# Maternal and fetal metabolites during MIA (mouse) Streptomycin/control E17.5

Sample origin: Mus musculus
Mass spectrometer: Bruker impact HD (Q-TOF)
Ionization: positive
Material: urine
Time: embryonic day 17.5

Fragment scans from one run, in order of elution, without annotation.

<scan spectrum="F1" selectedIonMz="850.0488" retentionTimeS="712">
<mz_values>87.0460 184.0735 232.9259 235.9786 316.0114 318.3922 319.9245 321.2154 391.9381 398.9201 411.9944 413.2738 431.9534 451.9705 508.7175 543.9605 563.6376 563.9496 563.9755 564.9615 605.5300 675.9819 695.0032 807.9982 809.0145 810.4243 846.5462 850.0396</mz_values>
<intensity_values>947 1199 883 757 851 1167 789 789 915 883 883 789 1072 1483 883 1199 1010 1230 978 978 757 2083 1041 10000 1609 757 1893 6401</intensity_values>
</scan>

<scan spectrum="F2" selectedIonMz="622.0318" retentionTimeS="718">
<mz_values>80.9492 117.0682 145.0699 160.1095 168.0767 169.9870 196.2403 229.0034 242.9276 244.8952 248.9849 301.1059 309.8147 311.9456 342.2773 371.9691 416.9727 426.1113 465.9463 516.3049 556.6646 558.6284 580.5645 601.8586 619.2737 619.3693 620.3672 622.0238</mz_values>
<intensity_values>1102 898 939 1428 980 1224 1592 980 939 1346 1266 939 939 1102 898 980 939 939 1021 1143 1021 1021 1266 1102 1346 5063 1714 10000</intensity_values>
</scan>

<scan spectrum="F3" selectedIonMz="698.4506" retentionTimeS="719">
<mz_values>87.0449 115.0724 128.0807 186.1285 203.1287 258.1702 261.1723 322.8331 343.3303 374.2437 543.3375 546.6520 549.6395 559.4736 585.1453 658.7158 675.4470 675.9317 685.4633 695.8042 695.8392 695.9777 696.3251 696.4758 698.4542</mz_values>
<intensity_values>746 182 151 161 348 172 161 161 202 282 151 156 141 141 146 141 555 141 141 151 166 2314 141 1472 10000</intensity_values>
</scan>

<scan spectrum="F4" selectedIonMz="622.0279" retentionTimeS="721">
<mz_values>115.0619 121.0138 170.9898 175.1324 184.8824 229.1350 284.8159 284.9179 287.9454 290.0109 302.8264 350.2728 351.9628 407.1520 478.9756 483.0845 538.6654 540.0103 574.3489 587.0226 595.2964 595.4097 618.3526 618.9137 619.2065 619.3729 620.3792 622.0316</mz_values>
<intensity_values>836 1115 743 867 836 836 1300 805 836 805 712 743 1238 1177 867 929 743 743 743 712 774 774 836 1796 805 3374 1919 10000</intensity_values>
</scan>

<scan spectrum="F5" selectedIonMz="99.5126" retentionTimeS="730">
<mz_values>88.0037 91.9450 96.8895 96.9914 97.0074 97.0456</mz_values>
<intensity_values>1548 1370 1250 2322 10000 2380</intensity_values>
</scan>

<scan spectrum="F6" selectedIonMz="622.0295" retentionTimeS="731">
<mz_values>117.0910 118.1223 131.0304 183.0240 185.8900 190.9061 207.9789 217.0413 228.9035 243.9530 246.9188 247.1161 247.2023 247.9324 272.0244 321.2515 385.7301 395.9543 402.0070 480.8521 514.6725 540.0132 547.7531 579.6225 618.2168 619.3674 619.5330 622.0287</mz_values>
<intensity_values>612 612 714 638 587 969 944 561 561 714 638 612 638 893 612 1046 663 587 612 663 612 969 663 638 893 4873 587 10000</intensity_values>
</scan>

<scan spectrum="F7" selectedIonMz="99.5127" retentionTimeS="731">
<mz_values>88.0072 93.9494 97.0115 98.0103</mz_values>
<intensity_values>3215 432 10000 980</intensity_values>
</scan>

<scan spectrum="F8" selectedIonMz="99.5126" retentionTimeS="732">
<mz_values>88.0056 92.9472 97.0095 98.0069</mz_values>
<intensity_values>2106 865 10000 1278</intensity_values>
</scan>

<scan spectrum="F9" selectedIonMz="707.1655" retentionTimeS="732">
<mz_values>87.0436 117.0880 175.1208 203.1263 224.0320 225.0405 233.1860 244.2030 297.0862 299.0608 301.0551 335.1898 356.0657 357.0658 360.0233 361.0248 372.1026 373.0956 447.1227 490.7961 615.6893 648.4420 669.1818 703.8068 704.4827 705.4691 705.5971 707.1678</mz_values>
<intensity_values>2174 272 256 464 312 767 400 304 591 831 408 280 440 256 560 424 448 296 376 272 328 272 296 440 392 1295 496 10000</intensity_values>
</scan>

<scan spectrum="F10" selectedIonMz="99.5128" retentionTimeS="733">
<mz_values>84.4935 88.0031 95.5028 97.0094 99.5124</mz_values>
<intensity_values>762 1904 1761 8999 10000</intensity_values>
</scan>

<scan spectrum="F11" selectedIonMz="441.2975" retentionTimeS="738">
<mz_values>143.0080 162.9030 176.9949 184.0504 184.0765 190.9045 208.8894 211.0766 243.0351 258.8274 278.8674 302.8402 311.1704 315.1690 324.7759 352.6860 358.8170 380.1953 383.0570 389.7202 390.2084 400.8789 403.2030 407.7193 422.3836 438.4589 439.4652 441.3000</mz_values>
<intensity_values>339 356 254 271 526 305 305 441 305 339 610 288 322 559 441 678 407 390 542 644 542 390 305 339 475 1187 356 10000</intensity_values>
</scan>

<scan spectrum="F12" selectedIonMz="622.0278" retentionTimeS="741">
<mz_values>90.9781 158.9552 166.1123 167.9441 174.1015 190.9017 193.0335 203.1142 229.9221 243.8950 284.8174 287.1004 329.9558 331.9521 357.1974 364.8969 441.2930 456.8892 525.6020 573.1711 573.3574 578.7697 593.2814 618.9039 619.3778 619.6786 620.3724 622.0256</mz_values>
<intensity_values>1000 1222 889 1222 852 889 852 963 1148 963 1704 889 889 815 926 1260 1296 852 926 889 2482 1037 1037 2037 7812 963 4814 10000</intensity_values>
</scan>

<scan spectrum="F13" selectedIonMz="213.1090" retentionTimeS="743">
<mz_values>111.9229 130.0833 131.0904 132.0926 178.9890 186.0739 190.9767 213.1078</mz_values>
<intensity_values>865 2019 865 1106 1443 914 577 10000</intensity_values>
</scan>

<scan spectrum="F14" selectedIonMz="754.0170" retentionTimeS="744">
<mz_values>87.0438 101.0964 200.1236 203.1284 204.1291 229.1448 257.1680 361.2742 372.2502 417.2477 441.2944 442.2920 704.4703 704.9682 733.0569 733.4917 733.9958 750.5497 751.5394 754.0197</mz_values>
<intensity_values>4680 596 901 668 712 930 625 1105 625 770 683 640 785 567 610 1294 1555 1061 683 10000</intensity_values>
</scan>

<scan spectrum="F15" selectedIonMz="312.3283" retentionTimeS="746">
<mz_values>82.9362 143.0925 161.1297 184.8934 216.9861 246.9734 266.2855 270.2775 287.9841 291.8407 310.3007 312.3239</mz_values>
<intensity_values>886 428 571 829 486 714 600 1257 486 743 514 10000</intensity_values>
</scan>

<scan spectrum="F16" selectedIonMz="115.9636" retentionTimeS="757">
<mz_values>74.9378 92.9480 93.9615 115.9636</mz_values>
<intensity_values>945 2510 436 10000</intensity_values>
</scan>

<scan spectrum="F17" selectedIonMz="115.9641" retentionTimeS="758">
<mz_values>74.9386 76.9463 92.9492 103.9415 110.9560 115.9636</mz_values>
<intensity_values>861 750 528 667 1750 10000</intensity_values>
</scan>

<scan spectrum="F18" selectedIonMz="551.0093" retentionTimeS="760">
<mz_values>80.9461 81.0677 95.0098 95.0854 115.9639 117.9560 158.9686 165.1665 205.0498 259.0588 271.1107 274.0653 282.7713 333.3416 340.7688 360.8680 384.7341 389.0521 511.0998 527.9968 530.4712 534.9225 535.5055 536.9993 537.9807 540.5063 543.3844 548.8553</mz_values>
<intensity_values>2747 2856 3186 3296 6045 5166 3406 2856 3296 2966 2966 3516 2747 3076 3186 3955 4175 3406 3076 7031 2856 2856 2856 10000 4504 7031 3516 3076</intensity_values>
</scan>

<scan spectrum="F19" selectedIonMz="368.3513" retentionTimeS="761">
<mz_values>86.0587 87.0458 90.0505 111.0909 132.9938 155.0891 162.9125 184.8847 196.8577 207.1012 208.2063 230.1524 240.9070 259.9286 269.0521 282.3185 283.3270 299.1803 301.9063 301.9541 320.8564 324.2347 324.8552 325.3213 326.3280 365.2318 366.1193 366.2805</mz_values>
<intensity_values>2461 1350 2064 1826 2302 1746 1667 1905 873 1985 1905 953 953 953 1271 10000 1905 2461 1667 2541 1508 1826 1667 2223 1588 2223 953 1667</intensity_values>
</scan>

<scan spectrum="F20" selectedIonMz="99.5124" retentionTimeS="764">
<mz_values>84.0876 87.9916 97.0101</mz_values>
<intensity_values>889 1733 10000</intensity_values>
</scan>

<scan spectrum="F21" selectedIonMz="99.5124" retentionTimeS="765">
<mz_values>88.0029 92.9505 97.0101 98.0099</mz_values>
<intensity_values>1013 717 10000 1519</intensity_values>
</scan>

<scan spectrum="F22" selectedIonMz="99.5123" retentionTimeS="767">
<mz_values>88.0052 97.0100 99.5120</mz_values>
<intensity_values>1014 10000 9131</intensity_values>
</scan>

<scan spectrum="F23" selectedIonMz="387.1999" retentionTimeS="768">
<mz_values>80.9477 162.9018 171.0128 180.0609 180.8654 184.8483 184.8873 219.0644 228.8878 232.9943 262.8699 279.1449 283.1487 311.3058 312.7563 330.8157 335.0163 339.3474 341.1883 341.2292 342.7766 343.0506 363.1632 365.8171 385.2241 385.2631 385.2914 387.2049</mz_values>
<intensity_values>1964 646 775 517 750 517 1654 465 698 465 517 491 569 594 388 543 543 1292 1370 569 439 491 853 491 1060 2637 1731 10000</intensity_values>
</scan>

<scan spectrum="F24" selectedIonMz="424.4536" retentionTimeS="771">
<mz_values>90.9717 117.9820 163.0021 172.1673 172.9943 175.0045 177.7926 184.0744 184.8890 186.8897 191.9178 198.8630 200.2010 228.2331 240.9631 244.8885 245.2402 254.1527 254.8354 256.2543 283.2358 302.8045 319.1884 328.8172 353.2885 384.7519 422.0772 424.4518</mz_values>
<intensity_values>281 281 227 238 227 292 205 205 464 238 389 248 497 378 313 227 281 259 205 475 216 227 205 238 443 292 270 10000</intensity_values>
</scan>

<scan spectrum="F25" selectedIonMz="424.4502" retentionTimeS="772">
<mz_values>87.0500 137.1052 155.0193 155.0404 156.1705 195.9009 200.2030 201.2055 217.0137 226.9643 228.2375 228.8952 240.9664 256.8191 258.8803 272.3017 284.7981 286.8368 310.8225 313.3308 325.8357 333.3167 373.8156 380.8057 383.7937 417.8047 422.1996 424.4508</mz_values>
<intensity_values>292 217 245 226 245 255 651 226 236 396 452 367 245 302 236 339 509 198 255 226 236 188 207 226 198 198 236 10000</intensity_values>
</scan>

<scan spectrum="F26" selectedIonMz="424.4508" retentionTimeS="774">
<mz_values>81.0714 82.9473 130.9263 138.9075 161.9683 162.0433 173.1714 200.2014 214.2177 228.0600 228.2334 244.2644 258.8222 272.0523 272.9897 284.8137 286.8092 361.9222 363.8113 365.1953 371.3510 378.7725 382.8955 383.7860 406.8892 407.3867 422.3948 424.4511</mz_values>
<intensity_values>247 440 247 268 225 279 247 633 300 225 386 300 258 225 225 429 258 247 397 322 268 354 268 225 236 290 290 10000</intensity_values>
</scan>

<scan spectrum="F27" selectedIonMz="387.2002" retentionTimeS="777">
<mz_values>80.9478 82.9445 115.9675 133.9826 168.0065 184.8881 187.0697 203.1935 216.9222 218.8539 223.0482 245.0362 298.7889 334.8613 341.1901 342.1870 344.7939 385.1847 385.2529 385.2917 387.2013</mz_values>
<intensity_values>2133 1119 979 699 804 1783 979 909 664 1189 420 1014 454 1084 664 559 1433 944 2273 2273 10000</intensity_values>
</scan>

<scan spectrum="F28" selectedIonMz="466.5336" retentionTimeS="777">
<mz_values>80.9480 147.1140 162.0202 179.1139 180.1588 225.1476 227.2155 230.9781 243.2904 244.2565 247.9470 248.0728 256.9693 261.1018 267.1485 270.3082 282.8357 284.8113 286.8215 330.1732 332.8379 352.7302 410.0103 422.7390 424.4496 444.8575 464.4630 466.5374</mz_values>
<intensity_values>776 360 291 277 388 374 291 235 526 540 235 263 277 471 319 402 443 956 263 305 263 388 429 305 665 291 402 10000</intensity_values>
</scan>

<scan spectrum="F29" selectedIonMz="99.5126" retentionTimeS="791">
<mz_values>78.9988 81.0575 83.9957 88.0042 89.0017 91.0074 92.9448 97.0105 98.0108</mz_values>
<intensity_values>611 471 384 6860 1519 227 436 10000 803</intensity_values>
</scan>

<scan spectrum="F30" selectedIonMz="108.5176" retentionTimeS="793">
<mz_values>79.9372 96.9939 97.0088 97.9827 98.0126 98.9448 106.0117</mz_values>
<intensity_values>854 1890 4023 1158 10000 1097 1097</intensity_values>
</scan>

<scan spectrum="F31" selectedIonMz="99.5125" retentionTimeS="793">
<mz_values>74.9363 88.0040 97.0100 98.0077</mz_values>
<intensity_values>312 3687 10000 1716</intensity_values>
</scan>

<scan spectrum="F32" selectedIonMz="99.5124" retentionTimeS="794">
<mz_values>74.9381 78.9989 88.0043 89.0041 89.9530 91.0114 92.9490 97.0096 98.0077</mz_values>
<intensity_values>278 940 4116 235 200 383 531 10000 1279</intensity_values>
</scan>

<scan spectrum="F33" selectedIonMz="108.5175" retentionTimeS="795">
<mz_values>78.9978 88.0054 88.8971 89.0639 96.0097 97.0124 98.0129 100.0146 106.0158 107.0138</mz_values>
<intensity_values>1042 1007 660 868 1875 2534 10000 833 3855 1805</intensity_values>
</scan>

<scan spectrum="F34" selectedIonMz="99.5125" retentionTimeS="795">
<mz_values>79.0005 84.9934 88.0029 89.0028 97.0095 98.0066</mz_values>
<intensity_values>674 212 2219 879 10000 1068</intensity_values>
</scan>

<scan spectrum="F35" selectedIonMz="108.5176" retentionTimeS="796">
<mz_values>81.9396 87.0047 87.9554 88.0042 88.0703 96.0111 96.9893 97.0118 98.0141 100.0136 101.0339 102.9408 106.0132 107.0139</mz_values>
<intensity_values>721 630 1171 1261 390 1952 691 1652 10000 2252 901 630 1051 511</intensity_values>
</scan>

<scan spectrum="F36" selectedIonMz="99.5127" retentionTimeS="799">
<mz_values>76.9312 79.0167 79.9968 83.9965 86.9881 87.0049 88.0044 88.0239 92.9500 93.9500 96.0102 97.0088 98.0060</mz_values>
<intensity_values>397 449 535 484 691 2764 3782 1416 380 501 2556 10000 639</intensity_values>
</scan>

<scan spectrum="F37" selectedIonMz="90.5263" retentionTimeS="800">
<mz_values>78.0003 79.0193 87.0064 88.0043 88.0227</mz_values>
<intensity_values>941 2666 7490 3687 10000</intensity_values>
</scan>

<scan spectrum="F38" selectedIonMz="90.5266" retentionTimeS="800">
<mz_values>77.0128 77.9984 78.9949 79.0181 86.0165 87.0035 88.0044 88.0233 88.1212 89.0020</mz_values>
<intensity_values>1556 1887 1650 4480 2642 4341 2358 10000 1132 1132</intensity_values>
</scan>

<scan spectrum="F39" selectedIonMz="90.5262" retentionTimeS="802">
<mz_values>74.9753 77.9991 79.0214 87.0043 87.0371 88.0044 88.0229</mz_values>
<intensity_values>640 1653 2373 4319 800 1866 10000</intensity_values>
</scan>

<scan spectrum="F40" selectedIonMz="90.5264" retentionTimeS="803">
<mz_values>76.0393 79.0200 87.0042 88.0234</mz_values>
<intensity_values>1160 2261 7622 10000</intensity_values>
</scan>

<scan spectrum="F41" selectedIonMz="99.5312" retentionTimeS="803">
<mz_values>79.0013 80.9239 87.0040 88.0043 88.0227 90.9459 93.0022 96.0085 97.0100 97.0304 97.9747 98.0075</mz_values>
<intensity_values>1018 1018 4946 4836 1164 764 764 5928 10000 2109 1382 1273</intensity_values>
</scan>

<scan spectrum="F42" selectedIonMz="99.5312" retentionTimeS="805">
<mz_values>79.0004 87.0048 88.0052 88.0231 93.9557 95.9883 96.0096 97.0102 97.0269</mz_values>
<intensity_values>1015 5991 6548 2690 1015 863 10000 9746 2639</intensity_values>
</scan>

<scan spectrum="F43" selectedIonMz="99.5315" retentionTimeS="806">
<mz_values>78.0005 79.0205 87.0051 88.0229 90.9485 92.9483 96.0101 97.0102 98.0053</mz_values>
<intensity_values>1868 1758 7856 6592 1154 2362 5879 10000 2362</intensity_values>
</scan>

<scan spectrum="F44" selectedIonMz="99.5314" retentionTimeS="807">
<mz_values>77.9975 79.0011 87.0044 88.0074 88.0223 88.9976 90.9471 96.0084 97.0111</mz_values>
<intensity_values>468 1617 3999 979 1532 1447 851 7446 10000</intensity_values>
</scan>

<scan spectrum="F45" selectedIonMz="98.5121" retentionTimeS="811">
<mz_values>77.9968 87.0044 88.0224 89.0078 89.9296 96.0087</mz_values>
<intensity_values>1075 6016 1235 956 1195 10000</intensity_values>
</scan>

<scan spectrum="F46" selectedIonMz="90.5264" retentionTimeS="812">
<mz_values>77.9977 79.0072 79.0183 87.0040 87.0252 87.1244 88.0235 88.0965 89.0212</mz_values>
<intensity_values>797 694 823 10000 591 643 6196 874 1080</intensity_values>
</scan>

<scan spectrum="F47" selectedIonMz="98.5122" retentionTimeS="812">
<mz_values>78.0021 87.0044 88.0048 88.0224 90.0093 90.9459 95.0125 95.9871 96.0086 97.0079</mz_values>
<intensity_values>1400 8228 629 1686 743 1486 714 914 10000 914</intensity_values>
</scan>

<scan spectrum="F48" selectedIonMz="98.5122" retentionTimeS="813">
<mz_values>78.0004 86.0051 87.0038 87.0859 87.9836 88.0048 88.0238 89.0021 96.0098 97.0109</mz_values>
<intensity_values>656 656 10000 594 287 656 738 471 6392 697</intensity_values>
</scan>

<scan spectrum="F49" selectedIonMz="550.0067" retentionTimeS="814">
<mz_values>83.0262 115.9582 133.9698 247.9349 319.9383 320.9152 351.7437 394.7283 399.7739 401.8409 418.8105 447.7951 449.3119 452.7744 462.2619 468.8883 482.2884 490.2573 519.5016 526.9955 527.4980 527.9883 528.6661 528.9897 531.7961 536.8643 536.9914 543.9599</mz_values>
<intensity_values>631 1578 2406 966 612 533 513 513 710 651 612 533 552 533 552 533 789 947 1006 10000 887 789 592 552 769 671 966 533</intensity_values>
</scan>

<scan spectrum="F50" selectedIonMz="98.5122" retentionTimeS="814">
<mz_values>86.0077 87.0040 90.0724 90.9476 95.9909 96.0088 96.0368 96.1199 96.9261 97.0104</mz_values>
<intensity_values>775 10000 1000 675 1801 9424 850 775 400 2200</intensity_values>
</scan>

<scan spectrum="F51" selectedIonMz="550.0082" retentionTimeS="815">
<mz_values>113.9688 115.9597 133.9711 151.9789 232.9285 242.7930 247.9375 291.0242 320.8981 321.9340 386.9634 437.2516 438.2570 448.3360 452.3156 463.7823 519.5056 525.9943 526.4980 526.9301 526.9945 527.4976 528.4912 537.0038 537.4984 538.4979 539.5052 541.4880</mz_values>
<intensity_values>1102 2993 2058 977 1206 707 1019 1268 748 873 686 645 790 707 728 686 1476 1102 1476 853 10000 1164 853 2266 728 1122 1580 665</intensity_values>
</scan>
